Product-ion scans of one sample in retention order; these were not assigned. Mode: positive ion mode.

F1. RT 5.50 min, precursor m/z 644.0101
**Dominant** 327.218
**Minor** 328.224 341.199 329.231 339.182 147.090 342.201
**Trace** 325.196 185.111 121.075

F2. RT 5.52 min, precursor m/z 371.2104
**Dominant** 371.212
**Trace** 247.916 171.057 369.194 243.919 161.073 145.075 316.933 189.080 369.154

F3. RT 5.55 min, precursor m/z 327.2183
**Dominant** 327.217
**Minor** 325.207 309.209 105.040 133.073 119.056 147.090 107.054 157.076
**Trace** 145.075

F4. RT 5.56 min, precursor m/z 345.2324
**Dominant** 345.230 285.207 133.074 145.075 119.056
**Major** 159.093 211.128 107.055 171.093 105.038

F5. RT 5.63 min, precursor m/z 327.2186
**Dominant** 327.217
**Minor** 131.059 325.200 169.078 157.075 147.089 95.055 143.060 145.076 119.054

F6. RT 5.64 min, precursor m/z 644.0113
**Dominant** 327.219
**Major** 328.222
**Minor** 339.183 644.006 341.200 343.216 325.204 133.074 641.392 326.207

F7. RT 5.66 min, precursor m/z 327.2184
**Dominant** 327.216
**Minor** 157.077 105.040 117.042 145.077 119.057 171.093 121.076 325.197 227.162

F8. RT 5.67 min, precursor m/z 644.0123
**Dominant** 327.218
**Major** 339.182 328.221
**Minor** 644.013 343.216 341.198 171.096 173.108 325.203 342.208

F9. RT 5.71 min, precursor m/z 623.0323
**Dominant** 623.032 540.004
**Major** 477.985 558.015
**Minor** 475.989 455.981 393.963 415.967 413.970 541.008

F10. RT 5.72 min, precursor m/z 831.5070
**Dominant** 367.216 427.241
**Minor** 428.240 368.217 307.192
**Trace** 429.252 429.209

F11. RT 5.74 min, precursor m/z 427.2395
**Dominant** 367.215
**Minor** 368.219 427.239 307.190 211.130 145.076 157.079 119.056
**Trace** 159.092 107.057

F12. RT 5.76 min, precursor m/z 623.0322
**Dominant** 623.032 540.004
**Major** 477.986 558.015
**Minor** 393.963 475.990 455.981 415.967 413.970 541.006

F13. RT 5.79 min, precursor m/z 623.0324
**Dominant** 623.032 540.004
**Major** 477.985 558.015 393.963
**Minor** 475.990 455.983 415.966 413.971 331.942

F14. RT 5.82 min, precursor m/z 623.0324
**Dominant** 623.031 540.004
**Major** 477.985 558.016
**Minor** 475.990 455.982 393.963 413.971 415.966 331.944

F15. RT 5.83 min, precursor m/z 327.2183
**Dominant** 327.219
**Minor** 325.204 107.055 147.092 133.076 143.059 171.092 105.039 123.087 159.094

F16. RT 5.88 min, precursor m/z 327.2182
**Dominant** 327.218
**Minor** 145.078 107.054 105.038 147.094 95.055 143.062 325.200 241.177 119.056

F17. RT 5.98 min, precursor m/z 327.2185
**Dominant** 327.219
**Minor** 105.039 269.209 119.056 159.089 147.092 157.077 201.141 142.053 199.132

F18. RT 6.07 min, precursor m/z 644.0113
**Dominant** 327.218
**Major** 328.221
**Minor** 644.015 341.196 325.204 287.114 641.410 165.071 175.126 641.356

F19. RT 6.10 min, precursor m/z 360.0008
**Dominant** 200.072
**Minor** 105.041 145.075 133.073 357.195 201.077 107.055 169.078 211.129 187.128

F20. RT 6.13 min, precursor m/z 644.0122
**Dominant** 327.219
**Major** 328.221
**Minor** 341.202 329.231 287.110 644.004 342.205 520.499 502.491 302.170

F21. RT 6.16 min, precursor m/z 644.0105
**Dominant** 327.218
**Major** 328.222
**Minor** 644.012 325.202 520.508 341.196 641.417 343.213 339.181 642.414

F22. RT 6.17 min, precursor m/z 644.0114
**Dominant** 327.216
**Major** 328.224
**Minor** 341.197 644.016 502.497 339.183 641.380 161.109 173.073 287.111

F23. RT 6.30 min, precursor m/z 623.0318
**Dominant** 623.032 540.004
**Major** 477.985 558.015 475.989
**Minor** 393.963 455.982 413.971 415.966 541.006

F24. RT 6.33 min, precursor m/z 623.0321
**Dominant** 623.031 540.003
**Major** 477.985 558.015
**Minor** 475.990 393.963 455.982 413.969 415.965 331.944

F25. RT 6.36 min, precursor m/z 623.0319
**Dominant** 623.031 540.004
**Major** 477.985 558.015
**Minor** 393.963 475.989 455.983 413.970 415.966 541.006

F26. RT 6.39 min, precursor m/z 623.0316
**Dominant** 623.032 540.004
**Major** 477.985 558.014
**Minor** 455.983 393.963 475.989 415.965 413.970 541.006

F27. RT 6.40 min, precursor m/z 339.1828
**Dominant** 309.206 339.183
**Major** 110.030 157.076 161.109 147.090 93.036 109.032 200.994
**Minor** 173.073

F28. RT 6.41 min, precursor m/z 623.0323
**Dominant** 623.032 540.004
**Major** 477.985 558.014 393.963
**Minor** 475.989 455.982 413.969 415.965 541.005

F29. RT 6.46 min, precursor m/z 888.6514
**Dominant** 888.650
**Major** 104.077 510.389
**Minor** 482.353 184.051 511.395 870.635 315.185 464.346 267.201

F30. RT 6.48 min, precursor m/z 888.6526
**Dominant** 888.652
**Major** 104.076 482.358 184.053
**Minor** 510.386 511.389 870.648 483.357 871.650 520.510

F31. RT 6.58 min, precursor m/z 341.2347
**Dominant** 341.236
**Minor** 121.072 157.076 147.092 161.071 185.112
**Trace** 119.056 171.094 165.032 131.055

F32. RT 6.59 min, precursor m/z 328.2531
**Dominant** 326.367
**Major** 328.252 186.200 147.092 145.076
**Minor** 213.145 171.094 157.077 105.041 119.057

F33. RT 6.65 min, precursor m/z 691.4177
**Dominant** 371.246 371.175
**Major** 372.249 689.414 691.417 359.214 341.197 343.216
**Minor** 373.189 375.209

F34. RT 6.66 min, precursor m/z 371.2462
**Dominant** 371.247
**Minor** 107.054 109.071 119.057 81.035 105.039 159.092 145.075 369.189 133.071

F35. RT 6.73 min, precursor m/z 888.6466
**Dominant** 888.649 104.077
**Major** 482.358 510.386 184.054
**Minor** 511.398 483.359 590.352 870.633 389.214

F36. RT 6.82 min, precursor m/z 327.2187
**Dominant** 327.218
**Minor** 145.076 173.108 119.056 129.043 157.076 161.108 131.059 244.902 107.054

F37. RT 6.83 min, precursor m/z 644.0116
**Dominant** 327.219
**Major** 341.201
**Minor** 328.225 520.500 641.405 264.254 329.236 502.499 338.169 644.006

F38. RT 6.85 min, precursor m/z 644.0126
**Dominant** 327.220
**Minor** 341.202 328.216 644.004 329.231 339.186 502.499 264.253 520.509 641.412

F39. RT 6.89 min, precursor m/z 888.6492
**Dominant** 888.655
**Major** 104.077 482.361 510.388
**Minor** 184.051 484.354 870.640 483.360 502.502 511.388

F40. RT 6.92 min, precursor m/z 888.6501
**Dominant** 888.652
**Major** 104.076 510.392
**Minor** 184.052 482.352 870.647 544.308 520.507
**Trace** 105.078 511.390

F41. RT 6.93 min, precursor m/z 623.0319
**Dominant** 623.031 540.004
**Major** 558.014 477.985 475.990
**Minor** 455.982 393.962 413.970 415.966 541.007

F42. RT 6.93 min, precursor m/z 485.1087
**Dominant** 485.110
**Trace** 149.106 95.016 261.142 173.068 341.200 225.028 328.038 251.164 422.188

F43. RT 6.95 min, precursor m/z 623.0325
**Dominant** 623.032 540.004
**Major** 477.985 558.016
**Minor** 393.964 475.989 455.982 415.967 413.971 541.007

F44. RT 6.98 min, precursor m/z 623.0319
**Dominant** 623.032 540.004
**Major** 477.985 558.015 393.963
**Minor** 455.983 475.990 415.967 413.970 331.943

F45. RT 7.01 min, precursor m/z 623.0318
**Dominant** 623.032 540.004
**Major** 477.986 558.015
**Minor** 475.990 455.982 393.963 413.970 331.943 415.966

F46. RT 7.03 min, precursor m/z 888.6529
**Dominant** 888.652 104.077
**Major** 184.051 482.359 510.386
**Minor** 870.647 520.499 492.378 511.389 518.491

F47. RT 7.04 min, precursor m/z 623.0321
**Dominant** 623.031 540.004
**Major** 477.985 558.016 475.990
**Minor** 393.963 455.983 413.970 415.966 331.943

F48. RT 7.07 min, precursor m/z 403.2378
**Dominant** 403.238
**Minor** 148.996 401.220 115.936 277.089 131.057 185.075 123.058 117.929 221.065

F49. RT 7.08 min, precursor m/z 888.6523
**Dominant** 888.655
**Major** 104.076 482.353 184.052 510.386
**Minor** 483.362 587.544 520.507 870.632 464.342

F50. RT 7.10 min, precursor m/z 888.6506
**Dominant** 888.653 104.076 482.357
**Major** 184.051 510.390
**Minor** 870.640 483.360 520.503 511.393 544.323

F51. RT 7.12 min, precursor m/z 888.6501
**Dominant** 888.652
**Major** 104.076 482.354 510.392
**Minor** 184.053 520.510 511.386 870.631
**Trace** 483.362 105.079

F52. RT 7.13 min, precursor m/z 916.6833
**Dominant** 916.684 104.077 510.387
**Minor** 184.050 898.672 587.553 492.380 511.398 549.536 337.160

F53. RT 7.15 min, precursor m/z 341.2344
**Dominant** 341.235
**Minor** 339.180 95.053 161.107
**Trace** 183.094 109.070 161.072 214.896 107.054 159.094

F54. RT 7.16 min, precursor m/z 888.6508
**Dominant** 888.651
**Major** 104.076 510.385 482.355
**Minor** 184.054 520.500 483.357 870.633 154.988 158.942

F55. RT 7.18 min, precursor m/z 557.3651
**Dominant** 557.363
**Minor** 135.054 341.239 220.920 173.072
**Trace** 253.142 539.386

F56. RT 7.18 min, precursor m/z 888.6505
**Dominant** 888.655
**Major** 104.076 184.052 510.391
**Minor** 482.359 511.395 870.641 502.496 105.079
**Trace** 544.315

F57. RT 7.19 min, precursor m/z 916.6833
**Dominant** 916.683 510.389
**Major** 104.077 184.051
**Minor** 511.387 898.674 899.673 226.931 433.303 181.063

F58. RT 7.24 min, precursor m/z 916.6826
**Dominant** 916.679 510.389
**Major** 104.075 511.398 184.050
**Minor** 898.681 548.544 572.350 914.665 339.182

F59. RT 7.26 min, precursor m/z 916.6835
**Dominant** 916.683 510.391
**Major** 104.075
**Minor** 548.536 184.051 898.668 511.394 914.672 572.352 264.254

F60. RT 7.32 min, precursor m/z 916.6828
**Dominant** 916.685 510.390
**Major** 104.076 511.391
**Minor** 184.051 898.666 548.533 572.358 549.545
**Trace** 105.080

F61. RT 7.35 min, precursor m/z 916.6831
**Dominant** 916.686
**Major** 510.392 184.050 104.076
**Minor** 548.543 511.393 549.545 899.679 512.403 546.528

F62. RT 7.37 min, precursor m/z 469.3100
**Dominant** 469.308
**Trace** 315.155 194.915

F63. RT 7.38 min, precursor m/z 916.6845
**Dominant** 916.688
**Major** 104.076 510.388 184.050 548.534 511.399
**Minor** 572.343 530.541 492.382 898.683

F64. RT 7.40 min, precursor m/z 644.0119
**Dominant** 341.196 327.221 642.424 325.201 520.503 264.254
**Major** 641.404 644.019 502.511 128.925

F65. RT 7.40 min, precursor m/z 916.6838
**Dominant** 916.685 510.388
**Major** 104.077 511.396
**Minor** 184.049 899.683 914.685 572.337 530.530 350.031

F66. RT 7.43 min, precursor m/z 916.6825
**Dominant** 916.680 510.387 104.076
**Major** 184.051
**Minor** 511.394 548.531 512.396 572.348 262.905 898.669

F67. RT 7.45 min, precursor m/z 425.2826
**Dominant** 425.280
**Minor** 315.108 316.109 90.945 367.224 367.183
**Trace** 148.995 317.127

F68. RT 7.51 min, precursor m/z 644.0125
**Dominant** 502.495 327.219 641.422
**Major** 642.417 341.198 644.017 325.206 264.253 355.179 520.500

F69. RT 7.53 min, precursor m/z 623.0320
**Dominant** 623.032 540.004
**Major** 477.986 558.016
**Minor** 475.989 393.962 455.984 415.965 413.971 541.007

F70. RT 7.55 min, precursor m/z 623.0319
**Dominant** 623.032 540.004
**Major** 477.985 558.015
**Minor** 393.963 475.989 455.983 413.971 415.967 541.007

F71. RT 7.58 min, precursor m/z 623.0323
**Dominant** 623.032 540.004
**Major** 477.986 558.016
**Minor** 393.963 475.989 455.983 415.965 413.970 541.006

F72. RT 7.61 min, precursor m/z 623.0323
**Dominant** 623.032 540.004
**Major** 477.985 558.016 393.964
**Minor** 475.990 455.982 413.970 415.967 541.006

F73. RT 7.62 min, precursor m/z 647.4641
**Dominant** 647.466
**Minor** 645.447
**Trace** 327.221 589.422 264.256 520.499 325.202 343.216 502.487 644.428

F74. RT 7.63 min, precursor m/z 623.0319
**Dominant** 623.031 540.004
**Major** 477.984 558.015 393.963 475.990
**Minor** 455.983 415.966 413.970 541.006

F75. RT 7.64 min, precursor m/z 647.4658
**Dominant** 647.465
**Trace** 327.221 589.424 645.442 590.430 520.507 325.204 502.495 328.218 264.256

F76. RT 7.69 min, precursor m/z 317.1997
**Dominant** 119.057 161.072 93.038 131.058
**Major** 133.074 107.056 171.093 105.040 143.059 121.072

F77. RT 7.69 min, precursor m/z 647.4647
**Dominant** 647.463
**Major** 645.445
**Minor** 520.503 327.215
**Trace** 264.250 522.519 502.496 361.233 644.439 325.200

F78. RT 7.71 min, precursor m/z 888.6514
**Dominant** 888.650
**Major** 104.076 184.052 510.390 482.357
**Minor** 483.361 511.388 870.638 492.379 105.079

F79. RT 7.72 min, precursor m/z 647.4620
**Dominant** 647.463
**Minor** 645.453 327.221 520.505 264.251
**Trace** 589.430 502.495 503.497 644.450 265.258

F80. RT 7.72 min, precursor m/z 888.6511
**Dominant** 888.651 104.077
**Major** 510.391 482.360 184.052
**Minor** 511.391 870.638 520.507 521.510 544.315

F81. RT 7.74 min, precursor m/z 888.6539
**Dominant** 888.652
**Major** 510.390 104.077 184.052 482.353
**Minor** 483.361 511.392 870.638 520.502 871.641

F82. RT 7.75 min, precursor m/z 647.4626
**Dominant** 647.465
**Major** 645.447
**Minor** 264.253 520.507 502.493 644.428 327.223 503.502
**Trace** 521.506 361.198

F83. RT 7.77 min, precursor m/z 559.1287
**Dominant** 559.130
**Trace** 223.049 301.044 158.942 286.988 281.047 216.908 356.060 221.098 415.070

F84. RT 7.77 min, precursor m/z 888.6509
**Dominant** 888.648
**Major** 104.076 482.352 510.392
**Minor** 184.052 511.395 870.643 520.502 464.343 502.501

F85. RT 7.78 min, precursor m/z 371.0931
**Dominant** 284.997
**Major** 299.048 268.962 266.985 73.011
**Minor** 303.007 281.037 285.995 355.063 301.050

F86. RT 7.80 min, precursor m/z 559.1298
**Dominant** 559.129
**Trace** 240.134 224.051 223.049 301.043 557.416 553.156 321.128 281.044 299.049

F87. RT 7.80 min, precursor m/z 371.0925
**Dominant** 284.995 299.048 266.985
**Major** 268.966 285.996 73.012
**Minor** 281.037 283.016 149.019 355.062

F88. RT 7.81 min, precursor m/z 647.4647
**Dominant** 647.466
**Minor** 645.444 502.490
**Trace** 520.506 521.520 264.254 327.218 343.211 328.221 95.054

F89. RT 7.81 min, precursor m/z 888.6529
**Dominant** 888.651
**Major** 104.076 482.360 510.389 184.052
**Minor** 511.389 870.644 483.354 520.503 544.310

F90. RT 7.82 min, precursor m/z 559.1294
**Dominant** 559.129
**Trace** 557.357 153.026 185.114 266.906

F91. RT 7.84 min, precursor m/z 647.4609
**Dominant** 647.465
**Major** 645.444
**Minor** 502.498 520.502 327.216 361.224 521.507
**Trace** 359.213 503.500 589.418

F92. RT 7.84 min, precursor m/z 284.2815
**Dominant** 284.282
**Minor** 135.089 102.061 185.111 173.110 145.076 184.101 182.085 119.056 143.063

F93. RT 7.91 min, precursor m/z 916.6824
**Dominant** 916.683 510.385
**Major** 104.077 511.391 184.052
**Minor** 548.534 550.544 530.536 572.348 898.662

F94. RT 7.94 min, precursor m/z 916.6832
**Dominant** 916.684 510.390
**Major** 104.077 184.053
**Minor** 898.667 511.394 572.345 492.375 548.539 854.577

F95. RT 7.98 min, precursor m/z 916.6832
**Dominant** 916.684 510.384
**Major** 104.076 184.052
**Minor** 511.395 572.336 548.542 914.680 549.535 512.391

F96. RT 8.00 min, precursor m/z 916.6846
**Dominant** 916.682 510.391
**Major** 104.076 184.053
**Minor** 548.538 511.395 898.675 899.683 492.374 549.544

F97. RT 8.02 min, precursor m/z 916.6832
**Dominant** 916.680 510.388
**Major** 104.077 511.393
**Minor** 184.051 548.536 572.354 898.672 899.672 573.356

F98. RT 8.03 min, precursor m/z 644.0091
**Dominant** 641.414
**Major** 520.502 642.420 644.012 502.490 264.256 121.072
**Minor** 500.469 521.512 161.110

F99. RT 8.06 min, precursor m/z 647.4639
**Dominant** 647.463 645.451
**Major** 644.431 520.506
**Minor** 503.494 264.253 280.248 361.219 502.486 615.419

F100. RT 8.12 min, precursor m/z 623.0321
**Dominant** 623.032 540.004
**Major** 477.984 558.015
**Minor** 393.963 475.989 455.982 415.966 331.944 413.971

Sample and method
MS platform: maXis
Preparation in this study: Dried coral extracted with dichloromethane-methanol (1:1); internal standard added; reverse-phase C18 LC, ESI positive, maXis QTOF.
Study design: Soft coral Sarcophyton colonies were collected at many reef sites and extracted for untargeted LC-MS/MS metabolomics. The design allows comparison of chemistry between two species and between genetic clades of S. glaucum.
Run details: extract: dichloromethane-methanol (1:1); run type: standard; method: C18 reverse phase, ESI positive, maXis
Title: Sarcophyton coral samples from Palau
MassIVE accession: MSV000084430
